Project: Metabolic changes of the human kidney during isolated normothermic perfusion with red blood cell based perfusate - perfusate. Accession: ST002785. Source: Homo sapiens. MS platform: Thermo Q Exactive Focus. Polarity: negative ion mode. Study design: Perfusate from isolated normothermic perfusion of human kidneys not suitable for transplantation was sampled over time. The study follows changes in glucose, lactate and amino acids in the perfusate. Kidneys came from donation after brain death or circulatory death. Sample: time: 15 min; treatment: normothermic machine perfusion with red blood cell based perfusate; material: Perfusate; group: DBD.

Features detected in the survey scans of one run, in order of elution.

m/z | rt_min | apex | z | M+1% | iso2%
215.032 | 2.03 | 7.6e4 | - | - | -
214.047 | 2.03 | 7.5e4 | - | - | -
439.969 | 2.03 | 7.3e4 | - | - | -
110.899 | 2.03 | 6.7e4 | - | - | -
300.376 | 2.03 | 6.6e4 | - | - | -
397.331 | 2.03 | 6.0e4 | - | - | -
243.992 | 2.03 | 5.6e4 | - | - | -
173.082 | 2.03 | 5.0e4 | - | - | -
263.023 | 2.03 | 5.0e4 | - | - | -
238.343 | 2.03 | 4.9e4 | - | - | -
313.238 | 2.03 | 4.8e4 | - | - | -
223.170 | 2.03 | 4.7e4 | - | - | -
142.982 | 2.03 | 4.5e4 | - | - | -
357.937 | 2.03 | 4.1e4 | - | - | -
158.057 | 2.03 | 3.6e4 | - | - | -
88.004 | 2.03 | 3.2e4 | - | - | -
150.886 | 2.03 | 2.2e5 | - | - | -
437.972 | 2.03 | 7.0e4 | - | - | -
256.994 | 2.03 | 5.8e4 | - | - | -
231.117 | 2.03 | 5.7e4 | - | - | -
280.937 | 2.03 | 4.9e4 | - | - | -
193.854 | 2.03 | 3.4e4 | - | - | -
297.243 | 2.04 | 3.0e5 | 1 | 17 | -
185.154 | 2.04 | 1.6e5 | - | - | -
197.154 | 2.04 | 9.2e4 | - | - | -
145.050 | 2.04 | 8.7e4 | - | - | -
154.881 | 2.04 | 8.2e4 | - | - | -
224.007 | 2.04 | 6.2e4 | - | - | -
183.139 | 2.04 | 8.0e4 | - | - | -
333.220 | 2.04 | 4.9e4 | - | - | -
299.259 | 2.05 | 1.0e5 | - | - | -
331.161 | 2.05 | 9.7e4 | - | - | -
243.009 | 2.05 | 4.1e4 | - | - | -
131.061 | 2.05 | 4.1e4 | - | - | -
271.228 | 2.05 | 1.9e5 | 1 | 31 | -
241.012 | 2.05 | 1.5e5 | - | - | -
311.222 | 2.05 | 1.4e5 | - | - | -
403.154 | 2.05 | 1.0e5 | - | - | -
269.212 | 2.05 | 9.4e4 | - | - | -
150.075 | 2.05 | 7.3e4 | - | - | -
116.010 | 2.05 | 6.2e4 | - | - | -
191.107 | 2.05 | 6.0e4 | - | - | -
217.144 | 2.05 | 5.3e4 | - | - | -
125.900 | 2.05 | 4.9e4 | - | - | -
211.134 | 2.05 | 4.3e4 | - | - | -
432.151 | 2.05 | 3.4e4 | - | - | -
206.942 | 2.06 | 2.9e5 | - | - | -
248.973 | 2.06 | 2.0e5 | - | - | -
189.140 | 2.06 | 1.2e5 | - | - | -
356.171 | 2.06 | 1.0e5 | - | - | -
136.899 | 2.06 | 8.6e4 | - | - | -
178.844 | 2.06 | 8.1e4 | - | - | -
295.227 | 2.06 | 6.4e4 | - | - | -
236.105 | 2.06 | 5.8e4 | - | - | -
208.789 | 2.06 | 5.1e4 | - | - | -
278.066 | 2.06 | 5.1e4 | - | - | -
333.131 | 2.06 | 3.7e4 | - | - | -
113.097 | 2.06 | 2.7e5 | 1 | 13 | -
201.066 | 2.06 | 2.3e5 | - | - | -
187.051 | 2.06 | 1.7e5 | - | - | -
175.124 | 2.06 | 1.1e5 | - | - | -
158.956 | 2.06 | 9.9e4 | - | - | -
211.095 | 2.06 | 9.6e4 | - | - | -
135.093 | 2.06 | 8.1e4 | - | - | -
352.056 | 2.06 | 7.2e4 | - | - | -
319.152 | 2.06 | 6.6e4 | - | - | -
221.155 | 2.06 | 5.2e4 | - | - | -
319.212 | 2.06 | 4.8e4 | - | - | -
449.363 | 2.06 | 4.6e4 | - | - | -
134.936 | 2.06 | 4.6e4 | - | - | -
140.009 | 2.06 | 4.3e4 | - | - | -
285.206 | 2.06 | 4.2e4 | - | - | -
71.013 | 2.06 | 3.9e4 | - | - | -
309.204 | 2.07 | 2.6e5 | - | - | -
193.108 | 2.07 | 1.6e5 | - | - | -
169.833 | 2.07 | 1.4e5 | - | - | -
153.868 | 2.07 | 1.3e5 | - | - | -
277.201 | 2.07 | 1.2e5 | - | - | -
138.875 | 2.07 | 1.0e5 | - | - | -
171.831 | 2.07 | 9.4e4 | - | - | -
215.165 | 2.07 | 8.9e4 | - | - | -
167.836 | 2.07 | 8.7e4 | - | - | -
155.866 | 2.07 | 8.3e4 | - | - | -
416.156 | 2.07 | 8.1e4 | - | - | -
158.090 | 2.07 | 7.9e4 | - | - | -
159.048 | 2.07 | 7.1e4 | - | - | -
213.149 | 2.07 | 7.0e4 | - | - | -
164.091 | 2.07 | 6.5e4 | - | - | -
142.208 | 2.07 | 5.9e4 | - | - | -
162.982 | 2.07 | 5.9e4 | - | - | -
235.120 | 2.07 | 5.7e4 | - | - | -
241.084 | 2.07 | 5.5e4 | - | - | -
180.842 | 2.07 | 5.2e4 | - | - | -
209.082 | 2.07 | 5.0e4 | - | - | -
134.852 | 2.07 | 3.9e4 | - | - | -
185.118 | 2.08 | 2.1e5 | - | - | -
189.113 | 2.08 | 2.1e5 | - | - | -
305.198 | 2.08 | 7.0e4 | - | - | -
244.155 | 2.08 | 6.5e4 | - | - | -
125.097 | 2.08 | 6.5e4 | - | - | -
140.872 | 2.08 | 5.3e4 | - | - | -
137.072 | 2.08 | 4.8e4 | - | - | -
329.233 | 2.08 | 4.4e4 | - | - | -
185.045 | 2.08 | 4.3e4 | - | - | -
445.332 | 2.08 | 3.9e4 | - | - | -
243.196 | 2.08 | 9.0e4 | - | - | -
268.801 | 2.08 | 7.6e4 | - | - | -
266.187 | 2.08 | 7.4e4 | - | - | -
173.118 | 2.08 | 5.4e4 | - | - | -
241.181 | 2.08 | 5.3e4 | - | - | -
208.061 | 2.08 | 5.1e4 | - | - | -
237.061 | 2.08 | 4.7e4 | - | - | -
575.467 | 2.08 | 4.5e4 | - | - | -
196.910 | 2.08 | 4.3e4 | - | - | -
362.040 | 2.08 | 3.9e4 | - | - | -
199.133 | 2.08 | 3.5e4 | - | - | -
433.086 | 2.08 | 3.2e4 | - | - | -
105.019 | 2.08 | 3.1e4 | - | - | -
192.911 | 2.09 | 1.5e5 | - | - | -
595.493 | 2.09 | 1.2e5 | - | - | -
161.107 | 2.09 | 1.1e5 | - | - | -
201.113 | 2.09 | 7.3e4 | - | - | -
194.093 | 2.09 | 7.3e4 | - | - | -
180.078 | 2.09 | 6.5e4 | - | - | -
270.798 | 2.09 | 5.8e4 | - | - | -
150.075 | 2.09 | 5.6e4 | - | - | -
147.056 | 2.09 | 5.1e4 | - | - | -
389.043 | 2.09 | 4.6e4 | - | - | -
577.482 | 2.09 | 3.7e4 | - | - | -
359.063 | 2.09 | 3.3e4 | - | - | -
188.137 | 2.09 | 9.2e4 | - | - | -
159.155 | 2.09 | 7.0e4 | - | - | -
137.072 | 2.09 | 4.8e4 | - | - | -
130.095 | 2.10 | 5.6e4 | - | - | -
593.478 | 2.10 | 7.0e4 | - | - | -
127.001 | 2.10 | 6.6e4 | - | - | -
144.045 | 2.11 | 1.8e5 | - | - | -
230.801 | 2.11 | 4.0e4 | - | - | -
136.878 | 2.11 | 7.4e4 | - | - | -
161.913 | 2.11 | 7.0e4 | - | - | -
596.496 | 2.11 | 5.4e4 | - | - | -
169.086 | 2.11 | 3.9e4 | - | - | -
143.155 | 2.12 | 2.4e5 | - | - | -
196.903 | 2.12 | 1.0e5 | - | - | -
221.082 | 2.12 | 9.4e4 | - | - | -
178.051 | 2.12 | 8.0e4 | - | - | -
259.028 | 2.12 | 5.5e4 | - | - | -
112.023 | 2.12 | 3.3e4 | - | - | -
142.020 | 2.13 | 1.0e5 | - | - | -
244.137 | 2.13 | 3.4e4 | - | - | -
167.837 | 2.14 | 5.8e4 | - | - | -
447.134 | 2.14 | 4.4e4 | - | - | -
266.803 | 2.14 | 4.2e4 | - | - | -
101.061 | 2.14 | 2.4e5 | - | - | -
143.061 | 2.14 | 1.2e5 | - | - | -
217.098 | 2.14 | 7.5e4 | - | - | -
156.998 | 2.14 | 5.3e4 | - | - | -
181.087 | 2.14 | 3.5e4 | - | - | -
192.078 | 2.14 | 3.5e4 | - | - | -
169.834 | 2.15 | 8.0e4 | - | - | -
539.431 | 2.15 | 3.4e4 | - | - | -
212.839 | 2.15 | 3.7e4 | - | - | -
156.005 | 2.16 | 3.9e4 | - | - | -
116.004 | 2.18 | 1.9e5 | - | - | -
159.157 | 2.19 | 4.9e4 | - | - | -
351.230 | 2.20 | 3.3e4 | - | - | -
256.059 | 2.20 | 3.2e4 | - | - | -
125.900 | 2.20 | 3.2e4 | - | - | -
239.092 | 2.21 | 1.0e5 | - | - | -
162.933 | 2.23 | 4.0e4 | - | - | -
279.960 | 2.23 | 3.6e4 | - | - | -
316.889 | 2.24 | 1.0e5 | - | - | -
284.055 | 2.24 | 3.5e4 | - | - | -
159.050 | 2.26 | 3.7e4 | - | - | -
162.933 | 2.27 | 3.1e4 | - | - | -
302.066 | 2.28 | 4.3e4 | - | - | -
267.044 | 2.28 | 4.0e4 | - | - | -
223.110 | 2.30 | 4.0e4 | - | - | -
162.933 | 2.30 | 3.5e4 | - | - | -
328.133 | 2.30 | 5.1e4 | - | - | -
74.033 | 2.31 | 3.5e4 | - | - | -
162.933 | 2.33 | 3.8e4 | - | - | -
255.055 | 2.38 | 1.5e5 | - | - | -
136.863 | 2.38 | 1.4e5 | - | - | -
159.157 | 2.45 | 4.5e4 | - | - | -
162.934 | 2.49 | 3.7e4 | - | - | -
204.942 | 2.53 | 4.1e4 | - | - | -
750.541 | 2.56 | 3.1e4 | - | - | -
162.933 | 2.56 | 3.4e4 | - | - | -
171.004 | 2.58 | 5.8e4 | - | - | -
159.157 | 2.59 | 4.5e4 | - | - | -
153.055 | 2.60 | 3.6e4 | - | - | -
162.933 | 2.61 | 3.4e4 | - | - | -
177.128 | 2.64 | 4.6e4 | - | - | -
293.054 | 2.66 | 6.3e4 | - | - | -
278.153 | 2.66 | 1.0e5 | - | - | -
243.179 | 2.66 | 4.0e4 | - | - | -
280.149 | 2.66 | 3.6e4 | - | - | -
242.176 | 2.69 | 2.5e5 | - | - | -
391.133 | 2.69 | 2.2e5 | - | - | -
